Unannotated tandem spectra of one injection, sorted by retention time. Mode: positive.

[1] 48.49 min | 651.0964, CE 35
x = 565.0728 | rel = 57
x = 519.0663 | rel = 607
x = 501.2100 | rel = 20
x = 475.0919 | rel = 30
x = 433.1014 | rel = 43
x = 271.0298 | rel = 1000

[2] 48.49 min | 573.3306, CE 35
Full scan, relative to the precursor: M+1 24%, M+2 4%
x = 557.3914 | rel = 292
x = 531.4874 | rel = 379
x = 367.9279 | rel = 309
x = 364.8674 | rel = 378
x = 316.1400 | rel = 1000
x = 286.0240 | rel = 365
x = 234.9730 | rel = 290
x = 217.0915 | rel = 700
x = 191.8927 | rel = 197
x = 191.0002 | rel = 301

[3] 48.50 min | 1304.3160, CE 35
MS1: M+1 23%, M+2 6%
x = 1286.0991 | rel = 1000
x = 1271.0283 | rel = 708
x = 507.0915 | rel = 569

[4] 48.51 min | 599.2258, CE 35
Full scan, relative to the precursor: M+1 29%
x = 582.4695 | rel = 344
x = 556.3698 | rel = 387
x = 550.3575 | rel = 419
x = 528.1501 | rel = 220
x = 435.3140 | rel = 157
x = 253.2409 | rel = 1000

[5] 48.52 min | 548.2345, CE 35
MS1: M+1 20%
x = 533.1834 | rel = 117
x = 531.0029 | rel = 1000
x = 530.1016 | rel = 470
x = 517.1202 | rel = 114
x = 486.2784 | rel = 239
x = 413.0136 | rel = 130
x = 296.3089 | rel = 171
x = 282.7632 | rel = 171
x = 235.2980 | rel = 148
x = 207.1274 | rel = 146

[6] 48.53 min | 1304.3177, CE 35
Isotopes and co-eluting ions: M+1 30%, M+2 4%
x = 1259.3375 | rel = 484
x = 1241.4468 | rel = 906
x = 1067.6031 | rel = 1000
x = 1022.6584 | rel = 326
x = 982.5001 | rel = 760
x = 794.2870 | rel = 514
x = 783.4215 | rel = 421

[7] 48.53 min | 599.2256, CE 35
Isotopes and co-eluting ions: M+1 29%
x = 571.9819 | rel = 313
x = 555.9024 | rel = 421
x = 538.3992 | rel = 563
x = 454.2787 | rel = 555
x = 436.2108 | rel = 1000
x = 283.0935 | rel = 395

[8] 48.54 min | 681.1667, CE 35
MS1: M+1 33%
x = 595.0769 | rel = 66
x = 549.0554 | rel = 507
x = 505.2137 | rel = 25
x = 463.0477 | rel = 51
x = 433.1725 | rel = 25
x = 301.0666 | rel = 1000
x = 286.0625 | rel = 92
x = 258.1035 | rel = 24

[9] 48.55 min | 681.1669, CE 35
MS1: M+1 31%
x = 595.1419 | rel = 72
x = 549.0314 | rel = 486
x = 505.1458 | rel = 37
x = 463.1440 | rel = 48
x = 301.0629 | rel = 1000
x = 286.0565 | rel = 97
x = 258.0580 | rel = 28

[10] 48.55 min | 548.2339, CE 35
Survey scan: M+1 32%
x = 530.8492 | rel = 399
x = 529.6191 | rel = 162
x = 498.4141 | rel = 117
x = 486.3044 | rel = 323
x = 484.1746 | rel = 165
x = 396.4877 | rel = 123
x = 368.2559 | rel = 192
x = 309.2850 | rel = 1000
x = 307.3799 | rel = 225
x = 276.0743 | rel = 151

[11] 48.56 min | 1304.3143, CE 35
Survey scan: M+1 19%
x = 1267.2341 | rel = 468
x = 1171.3562 | rel = 711
x = 901.2858 | rel = 1000
x = 837.1270 | rel = 788
x = 509.6074 | rel = 328

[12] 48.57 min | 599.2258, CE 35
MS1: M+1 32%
x = 582.3476 | rel = 558
x = 472.3625 | rel = 390
x = 436.1768 | rel = 445
x = 435.3833 | rel = 148
x = 419.0985 | rel = 1000

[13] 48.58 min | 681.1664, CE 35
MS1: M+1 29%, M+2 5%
x = 595.1049 | rel = 64
x = 549.1231 | rel = 478
x = 505.1758 | rel = 33
x = 463.1096 | rel = 41
x = 301.1110 | rel = 1000
x = 286.0187 | rel = 85
x = 258.0600 | rel = 29

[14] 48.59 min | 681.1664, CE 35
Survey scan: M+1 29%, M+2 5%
x = 596.0847 | rel = 41
x = 595.0159 | rel = 65
x = 550.1937 | rel = 211
x = 549.1028 | rel = 434
x = 505.1052 | rel = 28
x = 463.0227 | rel = 38
x = 302.1472 | rel = 288
x = 301.1174 | rel = 1000
x = 287.1273 | rel = 27
x = 286.1075 | rel = 91

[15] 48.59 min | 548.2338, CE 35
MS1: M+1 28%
x = 541.3595 | rel = 340
x = 530.5146 | rel = 1000
x = 529.4423 | rel = 923
x = 520.9045 | rel = 141
x = 393.4715 | rel = 145
x = 379.1784 | rel = 134
x = 367.1927 | rel = 206
x = 301.1073 | rel = 444
x = 297.3608 | rel = 284
x = 283.0749 | rel = 278

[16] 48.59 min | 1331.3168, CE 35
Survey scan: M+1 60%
x = 1245.4196 | rel = 478
x = 1065.3175 | rel = 1000

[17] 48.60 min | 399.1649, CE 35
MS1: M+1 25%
x = 381.1753 | rel = 1000
x = 353.2197 | rel = 146
x = 313.3091 | rel = 283
x = 295.0281 | rel = 333
x = 277.3166 | rel = 223
x = 259.1997 | rel = 592
x = 241.0948 | rel = 207
x = 231.1124 | rel = 198
x = 199.2099 | rel = 154
x = 181.0520 | rel = 164

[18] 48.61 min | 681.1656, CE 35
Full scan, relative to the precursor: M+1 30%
x = 595.0480 | rel = 81
x = 550.1640 | rel = 136
x = 549.0726 | rel = 471
x = 505.0790 | rel = 35
x = 463.0684 | rel = 40
x = 302.1261 | rel = 172
x = 301.1169 | rel = 1000
x = 286.1236 | rel = 89
x = 258.0861 | rel = 25

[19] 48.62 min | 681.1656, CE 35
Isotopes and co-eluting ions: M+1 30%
x = 597.0983 | rel = 147
x = 551.0723 | rel = 781
x = 550.2354 | rel = 293
x = 549.1381 | rel = 133
x = 507.0925 | rel = 73
x = 303.1673 | rel = 646
x = 302.0716 | rel = 764
x = 301.0849 | rel = 1000
x = 287.1052 | rel = 78
x = 286.0481 | rel = 90

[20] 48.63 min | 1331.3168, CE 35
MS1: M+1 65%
x = 1313.7997 | rel = 165
x = 1170.2809 | rel = 1000
x = 1048.3788 | rel = 300
x = 1007.0701 | rel = 484

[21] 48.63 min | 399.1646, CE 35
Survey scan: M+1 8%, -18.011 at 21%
x = 381.1609 | rel = 948
x = 371.2171 | rel = 424
x = 363.1281 | rel = 1000
x = 313.2045 | rel = 469
x = 311.3058 | rel = 571
x = 259.0413 | rel = 986
x = 240.9604 | rel = 622
x = 235.0186 | rel = 533
x = 231.1312 | rel = 646
x = 126.8965 | rel = 430

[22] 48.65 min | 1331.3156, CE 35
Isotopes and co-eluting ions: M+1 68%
x = 1312.9795 | rel = 1000

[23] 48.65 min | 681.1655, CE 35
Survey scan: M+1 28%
x = 597.1523 | rel = 146
x = 551.0848 | rel = 794
x = 550.2371 | rel = 260
x = 549.1529 | rel = 116
x = 465.2015 | rel = 80
x = 303.1404 | rel = 775
x = 302.0775 | rel = 774
x = 301.1214 | rel = 1000
x = 287.1636 | rel = 69
x = 286.0682 | rel = 110

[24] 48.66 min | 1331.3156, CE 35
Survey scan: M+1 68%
x = 1123.1494 | rel = 726
x = 1121.4447 | rel = 1000
x = 795.4570 | rel = 198
x = 768.5969 | rel = 966

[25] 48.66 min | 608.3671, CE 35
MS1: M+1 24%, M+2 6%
x = 572.4529 | rel = 613
x = 536.1782 | rel = 236
x = 521.0756 | rel = 413
x = 476.1244 | rel = 1000
x = 377.2990 | rel = 259
x = 272.1736 | rel = 940
x = 271.1282 | rel = 186
x = 254.2215 | rel = 344

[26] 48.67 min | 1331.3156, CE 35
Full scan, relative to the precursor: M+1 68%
x = 859.4523 | rel = 766
x = 645.6755 | rel = 1000

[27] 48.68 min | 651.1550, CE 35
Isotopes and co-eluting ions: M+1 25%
x = 567.1403 | rel = 115
x = 521.2294 | rel = 842
x = 520.2159 | rel = 316
x = 519.0739 | rel = 151
x = 477.1013 | rel = 60
x = 435.1237 | rel = 44
x = 433.1859 | rel = 28
x = 273.1037 | rel = 633
x = 272.0383 | rel = 718
x = 271.0384 | rel = 1000

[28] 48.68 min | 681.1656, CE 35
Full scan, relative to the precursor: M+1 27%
x = 596.9706 | rel = 148
x = 551.1516 | rel = 775
x = 550.1981 | rel = 253
x = 549.0392 | rel = 125
x = 303.1151 | rel = 692
x = 302.1595 | rel = 734
x = 301.1381 | rel = 1000
x = 288.0692 | rel = 76
x = 287.0870 | rel = 66
x = 286.0384 | rel = 111

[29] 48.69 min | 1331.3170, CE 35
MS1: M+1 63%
x = 1085.7384 | rel = 1000

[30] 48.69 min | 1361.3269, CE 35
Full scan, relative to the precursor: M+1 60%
x = 1342.6196 | rel = 639
x = 980.0667 | rel = 1000
x = 760.7168 | rel = 997

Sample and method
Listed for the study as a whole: Petroselinum crispum, blank sample
Acquired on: LTQ-FT (Thermo Fisher Scientific)
Sample: tissue: shoot; treatment: greenhouse grown, 15N labeled; organism: Petroselinum crispum
Study: LC-MS analysis of parsley
